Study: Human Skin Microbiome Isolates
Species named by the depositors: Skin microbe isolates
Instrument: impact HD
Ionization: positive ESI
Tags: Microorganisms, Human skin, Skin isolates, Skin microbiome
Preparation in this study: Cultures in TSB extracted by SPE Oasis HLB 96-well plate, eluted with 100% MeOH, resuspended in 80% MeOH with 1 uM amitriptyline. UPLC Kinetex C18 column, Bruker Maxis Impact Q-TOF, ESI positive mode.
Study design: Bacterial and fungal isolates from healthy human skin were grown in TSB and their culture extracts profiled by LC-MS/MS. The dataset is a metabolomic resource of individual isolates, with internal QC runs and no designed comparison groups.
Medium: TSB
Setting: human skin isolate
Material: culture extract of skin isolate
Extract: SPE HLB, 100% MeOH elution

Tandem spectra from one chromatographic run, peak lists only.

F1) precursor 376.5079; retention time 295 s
95.0552 10%
98.9561 36%
130.9771 31%
148.9893 30%
154.9889 100%
166.9992 12%
211.0621 22%
223.0312 25%
255.2164 35%
319.1219 12%
343.1650 18%
344.1686 9%
358.1885 61%
359.1903 15%

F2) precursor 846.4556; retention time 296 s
136.0498 1%
183.1292 1%
203.0578 1%
226.1043 1%
228.0791 1%
336.1817 1%
337.1858 2%
338.1319 2%
437.1966 2%
489.2386 1%
704.3395 3%
844.4008 1%
844.4543 10%
846.4551 100%

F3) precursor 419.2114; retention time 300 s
98.9461 25%
107.0573 15%
130.9768 100%
136.9085 16%
148.9899 62%
154.9196 19%
167.0027 34%
194.9853 22%
195.0951 13%
211.1248 13%
299.2503 32%
341.2573 20%
417.2570 33%
419.2150 36%

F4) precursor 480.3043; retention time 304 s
97.0738 5%
135.0918 6%
154.9927 5%
155.0585 8%
171.0445 11%
283.2512 28%
284.2541 12%
308.2829 21%
313.2638 5%
335.1741 5%
339.2800 100%
340.2833 26%
465.2511 5%
477.3177 5%

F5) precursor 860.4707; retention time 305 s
86.0678 1%
150.9888 1%
283.2562 1%
482.3127 1%
519.2399 1%
520.2515 1%
718.3493 2%
858.4830 12%
860.4714 100%

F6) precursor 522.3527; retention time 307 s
86.0651 4%
95.0551 4%
104.0791 21%
124.9750 9%
184.0542 100%
185.0566 8%
504.3405 6%
519.3392 2%
522.3525 17%

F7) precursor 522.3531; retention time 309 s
86.0655 3%
95.0577 5%
104.0791 23%
109.0749 4%
124.9738 6%
184.0542 100%
185.0566 5%
194.9832 5%
327.2799 4%
339.2827 3%
340.2880 3%
504.3423 3%
519.3414 3%
522.3533 19%

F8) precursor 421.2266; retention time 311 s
98.9470 6%
130.9775 40%
140.0435 7%
141.0658 9%
146.9584 41%
148.9891 21%
167.0030 16%
203.0251 7%
221.0373 38%
321.1321 49%
393.9715 7%
419.1787 36%
419.2689 7%
421.2279 100%

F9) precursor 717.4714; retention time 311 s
95.0564 4%
176.9732 3%
177.0826 2%
194.9843 100%
309.2672 2%
421.2304 7%
433.2263 5%
436.5092 2%
523.4700 18%
524.4676 7%
545.4551 4%
546.4473 3%
715.4283 2%
717.4626 10%

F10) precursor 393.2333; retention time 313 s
71.0529 4%
81.0381 8%
85.0713 5%
95.0572 5%
98.9560 41%
105.0071 9%
130.9838 4%
148.9895 4%
154.9883 100%
155.9891 4%
359.1201 4%
391.1989 6%
391.2350 4%
391.2778 6%

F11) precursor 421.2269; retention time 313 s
112.9643 8%
130.9768 29%
141.0633 5%
146.9585 37%
148.9909 27%
154.9180 6%
167.0012 16%
203.0268 6%
221.0388 32%
321.1336 47%
322.1393 9%
419.1761 23%
419.2776 7%
421.2254 100%

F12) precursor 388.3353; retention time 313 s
88.0452 6%
109.0734 3%
114.0652 5%
130.9774 4%
132.0773 77%
133.0817 9%
148.9904 4%
150.0904 9%
187.0100 3%
223.0412 3%
283.2518 100%
284.2564 22%
285.2671 3%
388.3358 16%
